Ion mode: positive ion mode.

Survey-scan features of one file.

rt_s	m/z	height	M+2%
506	425.213	3.6e3	-
506	349.182	2.4e3	-
507	236.070	4.2e3	-
507	561.410	2.5e3	-
507	776.584	5.5e3	-
507	721.646	3.2e3	-
508	789.556	4.7e3	-
508	284.292	2.5e3	-
508	218.151	2.4e3	-
508	305.158	3.1e3	-
508	685.433	1.1e4	10
508	737.518	5.6e3	-
508	110.071	5.3e3	-
508	166.107	5.2e3	-
508	523.597	4.0e3	-
509	522.596	1.1e4	10
509	788.553	1.0e4	-
509	665.460	5.8e3	-
509	607.390	3.6e3	-
509	693.490	9.1e3	8
509	220.023	4.9e3	-
510	230.141	2.6e3	-
510	393.213	8.8e3	-
510	280.098	7.1e3	-
510	132.055	2.9e3	-
510	122.096	2.4e3	-
511	450.291	5.9e3	-
511	628.515	4.0e3	-
511	229.142	7.7e3	-
511	473.360	7.0e3	-
511	584.485	6.3e3	-
511	427.305	6.2e3	-
511	236.070	5.2e3	-
511	540.463	4.9e3	-
512	357.137	6.9e3	-
512	512.430	6.4e3	-
512	271.151	2.8e3	-
512	229.139	7.4e3	-
513	638.610	2.8e3	-
514	166.104	4.9e3	-
515	822.529	3.0e3	-
515	149.022	9.8e3	-
515	217.104	6.0e3	-
515	772.619	3.9e3	-
516	413.472	9.5e3	-
516	429.240	4.6e3	11
516	121.028	3.4e3	-
516	167.032	3.1e3	-
519	229.142	6.4e3	-
520	338.346	4.0e3	-
520	459.300	6.4e3	-
520	504.357	2.9e3	-
520	403.238	2.7e3	-
521	248.055	4.2e3	-
523	217.104	5.2e3	-
523	229.139	6.2e3	-
524	550.626	6.4e3	10
524	236.073	3.6e3	-
525	229.139	5.7e3	-
525	282.281	2.8e3	-
525	303.303	6.8e3	-
525	220.023	5.7e3	-
526	194.153	1.0e4	-
527	217.107	5.4e3	-
527	236.070	3.5e3	-
529	463.378	3.7e3	-
530	312.326	9.7e3	-
530	706.535	4.0e3	-
532	236.070	2.9e3	-
532	419.315	3.2e3	-
532	441.296	4.1e3	-
533	463.376	3.4e3	-
533	485.359	2.6e3	-
535	229.139	4.8e3	-
535	560.501	1.0e4	7
535	217.104	5.1e3	-
537	236.073	2.8e3	-
540	310.313	7.1e3	-
540	280.098	5.6e3	-
540	140.999	5.6e3	-
540	212.071	4.1e3	-
540	339.348	3.3e3	-
540	262.129	2.5e3	-
541	664.461	2.7e3	-
541	383.203	2.5e3	-
541	416.305	2.7e3	-
541	235.043	2.6e3	-
541	226.157	2.5e3	-
543	136.021	4.5e3	-
548	413.262	2.7e3	-
548	270.275	2.5e3	-
549	147.931	1.3e4	-
550	102.091	2.4e3	-
551	229.142	5.3e3	-
552	794.604	2.9e3	-
553	270.275	2.6e3	-
555	270.279	2.7e3	-
555	149.931	1.4e4	-
556	419.350	2.7e3	20
558	768.586	3.0e3	-
